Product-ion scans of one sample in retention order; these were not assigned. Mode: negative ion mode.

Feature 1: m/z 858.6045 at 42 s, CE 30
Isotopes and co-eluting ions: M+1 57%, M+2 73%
       idx    Ion m/z  abundance
--------------------------------
         1   327.2328         18
         2   739.5186          7
         3   784.5723        100
         4   858.5958         40

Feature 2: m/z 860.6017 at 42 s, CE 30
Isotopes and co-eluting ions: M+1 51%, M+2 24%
       idx    Ion m/z  abundance
--------------------------------
         1   255.2274          3
         2   327.2319          4
         3   328.2360          2
         4   446.3010          2
         5   464.3198          3
         6   679.4608          3
         7   739.5113         10
         8   740.5151          4
         9   741.5204          3
        10   750.5421          5
        11   772.4883          2
        12   772.5142          4
        13   784.5723          4
        14   786.5775         20
        15   798.5576          3
        16   828.5751         12
        17   858.6461          2
        18   860.6026        100

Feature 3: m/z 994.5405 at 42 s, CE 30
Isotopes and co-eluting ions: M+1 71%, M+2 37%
       idx    Ion m/z  abundance
--------------------------------
         1    61.9888         16
         2   275.2024          5
         3   276.1995          4
         4   277.2202          5
         5   301.2136          3
         6   379.1157          4
         7   655.3362          4
         8   655.3500          4
         9   657.3410         10
        10   658.3540          5
        11   675.3557          6
        12   725.5316          4
        13   752.5562          6
        14   931.5339          8
        15   933.5612          9
        16   934.5574         25
        17   958.5536          3
        18   994.5338        100

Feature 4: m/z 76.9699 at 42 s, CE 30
       idx    Ion m/z  abundance
--------------------------------
         1    59.9692        100
         2    76.9713         65

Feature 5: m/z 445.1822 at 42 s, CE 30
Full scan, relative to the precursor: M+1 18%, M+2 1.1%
       idx    Ion m/z  abundance
--------------------------------
         1    59.0139        100
         2   327.2249          6

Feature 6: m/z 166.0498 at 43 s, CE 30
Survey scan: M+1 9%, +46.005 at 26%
       idx    Ion m/z  abundance
--------------------------------
         1    66.0353         35
         2   108.0179         15
         3   136.0585        100

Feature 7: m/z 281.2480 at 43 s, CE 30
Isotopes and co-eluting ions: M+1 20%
       idx    Ion m/z  abundance
--------------------------------
         1    96.9603          2
         2   281.2477        100

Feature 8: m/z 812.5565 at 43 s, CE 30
       idx    Ion m/z  abundance
--------------------------------
         1   738.5093        100
         2   752.5312          7
         3   752.5681         28

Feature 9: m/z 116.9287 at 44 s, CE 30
       idx    Ion m/z  abundance
--------------------------------
         1    99.9272        100
         2   116.9296          5

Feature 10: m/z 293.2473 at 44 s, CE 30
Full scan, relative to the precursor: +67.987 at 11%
       idx    Ion m/z  abundance
--------------------------------
         1    96.9600         15
         2   293.2508        100

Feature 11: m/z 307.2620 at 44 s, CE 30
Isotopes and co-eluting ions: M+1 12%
       idx    Ion m/z  abundance
--------------------------------
         1    59.0142          1
         2    65.9989          3
         3   113.0609          2
         4   129.0648          2
         5   135.0822          2
         6   157.0439          2
         7   303.2287          5
         8   307.2660        100

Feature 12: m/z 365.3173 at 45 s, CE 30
       idx    Ion m/z  abundance
--------------------------------
         1    59.0159          5
         2   112.0423          4
         3   227.2054         10
         4   255.2271         19
         5   303.2289         39
         6   346.1489          5
         7   347.2607        100

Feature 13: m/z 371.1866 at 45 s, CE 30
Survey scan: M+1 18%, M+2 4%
       idx    Ion m/z  abundance
--------------------------------
         1    59.0150          1
         2    96.9585          2
         3   183.0092          4
         4   227.2019          3
         5   231.2091          1
         6   253.2137         12
         7   275.1994         11
         8   299.1011          2
         9   371.1898        100

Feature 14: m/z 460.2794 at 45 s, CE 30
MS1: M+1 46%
       idx    Ion m/z  abundance
--------------------------------
         1   192.0085          4
         2   267.2586          2
         3   267.2729         14
         4   403.2421          8
         5   403.2645         49
         6   404.0230          4
         7   460.2799        100

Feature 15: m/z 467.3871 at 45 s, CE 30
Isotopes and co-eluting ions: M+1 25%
       idx    Ion m/z  abundance
--------------------------------
         1   126.0520          1
         2   127.0600          2
         3   175.1499          3
         4   255.2271          3
         5   281.2337          2
         6   281.2471          2
         7   283.2635          2
         8   305.2323          1
         9   467.3902        100

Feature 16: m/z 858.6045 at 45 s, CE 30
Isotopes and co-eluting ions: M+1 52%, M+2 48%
       idx    Ion m/z  abundance
--------------------------------
         1    61.9887          8
         2   327.2312         22
         3   739.5157         14
         4   778.5829          5
         5   784.5724        100
         6   858.6000         37

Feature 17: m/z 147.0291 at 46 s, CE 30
       idx    Ion m/z  abundance
--------------------------------
         1    44.9989          6
         2    46.9966         27
         3    61.9891        100

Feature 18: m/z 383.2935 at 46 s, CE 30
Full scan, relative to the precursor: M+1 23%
       idx    Ion m/z  abundance
--------------------------------
         1    78.9189         61
         2    96.9435         15
         3   347.2565        100

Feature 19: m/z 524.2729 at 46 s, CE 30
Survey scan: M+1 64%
       idx    Ion m/z  abundance
--------------------------------
         1   331.2632        100
         2   467.2617          5
         3   524.2719         13

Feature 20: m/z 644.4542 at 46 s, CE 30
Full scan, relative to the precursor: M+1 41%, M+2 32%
       idx    Ion m/z  abundance
--------------------------------
         1   360.1852          1
         2   644.4572        100

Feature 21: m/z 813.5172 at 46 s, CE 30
       idx    Ion m/z  abundance
--------------------------------
         1    61.9890          4
         2   253.0943         17
         3   273.1868         12
         4   273.1992          5
         5   275.1913          7
         6   275.2054          8
         7   301.2158         57
         8   303.2316        100
         9   644.4421         16
        10   739.4800          4
        11   739.5119         30
        12   752.5622         11
        13   753.5457         21
        14   753.5677          5
        15   753.5886          5
        16   769.6232         11
        17   813.5241         16

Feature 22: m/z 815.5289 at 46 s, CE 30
       idx    Ion m/z  abundance
--------------------------------
         1   275.1988         16
         2   303.2299        100
         3   305.2453          5
         4   741.5258         22
         5   755.5997          5

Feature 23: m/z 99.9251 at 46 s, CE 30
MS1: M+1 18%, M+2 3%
       idx    Ion m/z  abundance
--------------------------------
         1    41.9992        100

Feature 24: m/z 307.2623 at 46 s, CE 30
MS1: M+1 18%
       idx    Ion m/z  abundance
--------------------------------
         1   134.0282          1
         2   307.2661        100

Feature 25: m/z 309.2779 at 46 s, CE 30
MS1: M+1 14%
       idx    Ion m/z  abundance
--------------------------------
         1    61.9888         13
         2    66.0012          2
         3    94.0283          4
         4    96.9604          2
         5   112.0377          2
         6   307.2679          1
         7   309.2797        100

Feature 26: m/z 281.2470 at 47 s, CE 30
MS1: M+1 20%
       idx    Ion m/z  abundance
--------------------------------
         1   149.0111          1
         2   281.2498        100

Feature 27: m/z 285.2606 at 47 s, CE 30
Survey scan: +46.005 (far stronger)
       idx    Ion m/z  abundance
--------------------------------
         1    59.0118          8
         2    59.0154          6
         3    61.9901         12
         4    65.9966          9
         5    78.9185         54
         6    96.9590        100
         7    96.9692         16
         8   121.0638          4
         9   138.9703         22
        10   183.0064         15
        11   281.2535         49
        12   285.2624         37

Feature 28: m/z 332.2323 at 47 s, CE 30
       idx    Ion m/z  abundance
--------------------------------
         1    59.0145        100
         2    61.9884         25
         3   169.1207         12
         4   234.2318         12
         5   260.2413         26
         6   288.2739         54
         7   314.2564         86
         8   330.2507         34

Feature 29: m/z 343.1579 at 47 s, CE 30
       idx    Ion m/z  abundance
--------------------------------
         1   183.0104          2
         2   184.0215          2
         3   281.2436          2
         4   283.2602          3
         5   332.2625          2
         6   343.1566        100

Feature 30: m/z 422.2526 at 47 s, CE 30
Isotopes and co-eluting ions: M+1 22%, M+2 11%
       idx    Ion m/z  abundance
--------------------------------
         1   122.9696          1
         2   259.2376          1
         3   304.2412          2
         4   343.1439          2
         5   422.2566        100

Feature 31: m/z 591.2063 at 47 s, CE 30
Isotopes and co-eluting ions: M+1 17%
       idx    Ion m/z  abundance
--------------------------------
         1    78.9187        100
         2    80.9172         67
         3   245.1118          4
         4   564.3193          5

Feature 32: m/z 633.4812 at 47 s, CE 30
       idx    Ion m/z  abundance
--------------------------------
         1   301.2178         38
         2   303.2302         61
         3   331.2638        100
         4   631.4418         39

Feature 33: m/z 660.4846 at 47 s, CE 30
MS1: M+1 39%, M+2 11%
       idx    Ion m/z  abundance
--------------------------------
         1   376.2160          1
         2   633.4600          2
         3   660.4875        100

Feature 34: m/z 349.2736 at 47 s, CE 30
       idx    Ion m/z  abundance
--------------------------------
         1    59.0150          6
         2    61.9877         42
         3    78.9208         23
         4   126.0527          6
         5   175.0116         21
         6   240.0064         10
         7   241.0766          8
         8   242.8890         19
         9   243.0739          6
        10   243.0947          8
        11   244.9145         14
        12   253.2173        100
        13   259.2478         19
        14   303.2379         30

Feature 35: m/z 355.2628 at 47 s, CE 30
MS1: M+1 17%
       idx    Ion m/z  abundance
--------------------------------
         1    44.9993          8
         2    59.0153          6
         3   112.0399         21
         4   121.0406          9
         5   156.0045         28
         6   169.0491         11
         7   240.0454        100
         8   255.0273         13
         9   309.2685         30
        10   310.0392         15
        11   310.0502         89
        12   349.2676         26

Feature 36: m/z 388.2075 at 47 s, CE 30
       idx    Ion m/z  abundance
--------------------------------
         1    61.9896         70
         2    80.9168         23
         3    96.9579         19
         4   306.2540         44
         5   331.2638         35
         6   388.2098        100

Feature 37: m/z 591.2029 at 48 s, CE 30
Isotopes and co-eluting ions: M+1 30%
       idx    Ion m/z  abundance
--------------------------------
         1    78.9190        100
         2    80.9168         75

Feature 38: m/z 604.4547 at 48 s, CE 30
       idx    Ion m/z  abundance
--------------------------------
         1   124.0079         49
         2   303.2333         69
         3   348.1836        100
         4   602.4915         75

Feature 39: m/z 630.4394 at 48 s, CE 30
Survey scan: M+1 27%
       idx    Ion m/z  abundance
--------------------------------
         1   604.4179          2
         2   630.4371        100

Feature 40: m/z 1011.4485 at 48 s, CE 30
       idx    Ion m/z  abundance
--------------------------------
         1    78.9200         15
         2    80.9178          2
         3   630.4444          4
         4   722.5143          2
         5  1011.4617        100

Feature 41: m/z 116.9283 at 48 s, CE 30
       idx    Ion m/z  abundance
--------------------------------
         1    99.9268        100

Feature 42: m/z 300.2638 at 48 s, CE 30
       idx    Ion m/z  abundance
--------------------------------
         1    45.9931         10
         2    57.0346          6
         3    65.9985        100
         4    80.9149         34
         5    97.0294         77
         6   112.0427         67
         7   113.0313         32
         8   129.0241         42

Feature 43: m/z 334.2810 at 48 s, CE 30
       idx    Ion m/z  abundance
--------------------------------
         1    65.9977          6
         2    78.9200         57
         3   257.2283         13
         4   334.2841        100

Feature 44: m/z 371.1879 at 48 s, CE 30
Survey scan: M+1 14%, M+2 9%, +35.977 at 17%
       idx    Ion m/z  abundance
--------------------------------
         1    59.0154          1
         2    78.9191          1
         3   183.0099          1
         4   253.2182          1
         5   275.1984          1
         6   371.1896        100

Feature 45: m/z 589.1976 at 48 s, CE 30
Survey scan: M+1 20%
       idx    Ion m/z  abundance
--------------------------------
         1    78.9186        100
         2   428.2418          9

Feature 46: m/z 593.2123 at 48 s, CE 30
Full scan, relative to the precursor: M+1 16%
       idx    Ion m/z  abundance
--------------------------------
         1    78.9189          8
         2    80.9169        100

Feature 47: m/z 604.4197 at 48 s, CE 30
       idx    Ion m/z  abundance
--------------------------------
         1   112.0378          1
         2   301.2097          1
         3   348.1830          1
         4   604.4256        100

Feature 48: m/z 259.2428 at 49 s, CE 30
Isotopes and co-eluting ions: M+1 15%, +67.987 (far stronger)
       idx    Ion m/z  abundance
--------------------------------
         1    78.9189        100
         2    80.9170          6
         3   259.2408          7

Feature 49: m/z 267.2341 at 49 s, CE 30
       idx    Ion m/z  abundance
--------------------------------
         1    78.9135         13
         2    80.9170        100
         3    98.9568         43

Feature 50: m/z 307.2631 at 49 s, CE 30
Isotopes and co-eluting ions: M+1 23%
       idx    Ion m/z  abundance
--------------------------------
         1    78.9210          1
         2   112.0377          1
         3   307.2648        100

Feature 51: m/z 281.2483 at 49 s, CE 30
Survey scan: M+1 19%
       idx    Ion m/z  abundance
--------------------------------
         1   281.2468        100

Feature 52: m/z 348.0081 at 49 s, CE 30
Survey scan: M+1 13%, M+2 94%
       idx    Ion m/z  abundance
--------------------------------
         1    78.9189        100

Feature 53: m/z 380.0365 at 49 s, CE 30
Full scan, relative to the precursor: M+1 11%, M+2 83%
       idx    Ion m/z  abundance
--------------------------------
         1    78.9190        100
         2   130.0134          4

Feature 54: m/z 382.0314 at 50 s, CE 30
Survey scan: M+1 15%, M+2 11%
       idx    Ion m/z  abundance
--------------------------------
         1    78.9191         31
         2    80.9170        100

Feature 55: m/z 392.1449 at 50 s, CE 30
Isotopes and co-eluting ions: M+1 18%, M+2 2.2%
       idx    Ion m/z  abundance
--------------------------------
         1   142.0508        100

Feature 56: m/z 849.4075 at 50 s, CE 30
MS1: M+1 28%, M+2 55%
       idx    Ion m/z  abundance
--------------------------------
         1    78.9193         61
         2    80.9161         52
         3   753.5642        100
         4   755.5762         11

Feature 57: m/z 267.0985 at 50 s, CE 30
       idx    Ion m/z  abundance
--------------------------------
         1    78.9181          8
         2    80.9164        100

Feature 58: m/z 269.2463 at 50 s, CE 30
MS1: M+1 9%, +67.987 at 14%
       idx    Ion m/z  abundance
--------------------------------
         1    57.9822          5
         2    65.9993        100
         3    67.0009         27
         4    67.0083         10
         5    78.9186         39
         6    79.9560         31
         7    80.9187         36
         8    96.9583         25
         9   112.0414         37
        10   113.0407         37
        11   113.0484         10
        12   157.0746         20
        13   269.2463         62

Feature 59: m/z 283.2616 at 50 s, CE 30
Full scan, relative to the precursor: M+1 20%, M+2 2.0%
       idx    Ion m/z  abundance
--------------------------------
         1    78.9174          1
         2    80.9168          1
         3   283.2635        100

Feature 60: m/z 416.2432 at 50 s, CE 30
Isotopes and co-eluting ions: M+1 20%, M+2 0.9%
       idx    Ion m/z  abundance
--------------------------------
         1   154.0154          1
         2   254.2126          1
         3   416.2477        100

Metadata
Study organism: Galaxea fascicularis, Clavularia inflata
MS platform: ABI Sciex 6600 TripleTOF
Preparation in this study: Frozen holobiont ground, extracted with methanol/acetonitrile/water (2:2:1), dried, reconstituted in acetonitrile/water; HILIC (BEH Amide) LC-MS/MS on TripleTOF 6600, IDA, positive and negative modes.
Treatment: heat stress (33 °C)
Method: HILIC, negative mode
Time: 72 h
Material: whole coral holobiont
Data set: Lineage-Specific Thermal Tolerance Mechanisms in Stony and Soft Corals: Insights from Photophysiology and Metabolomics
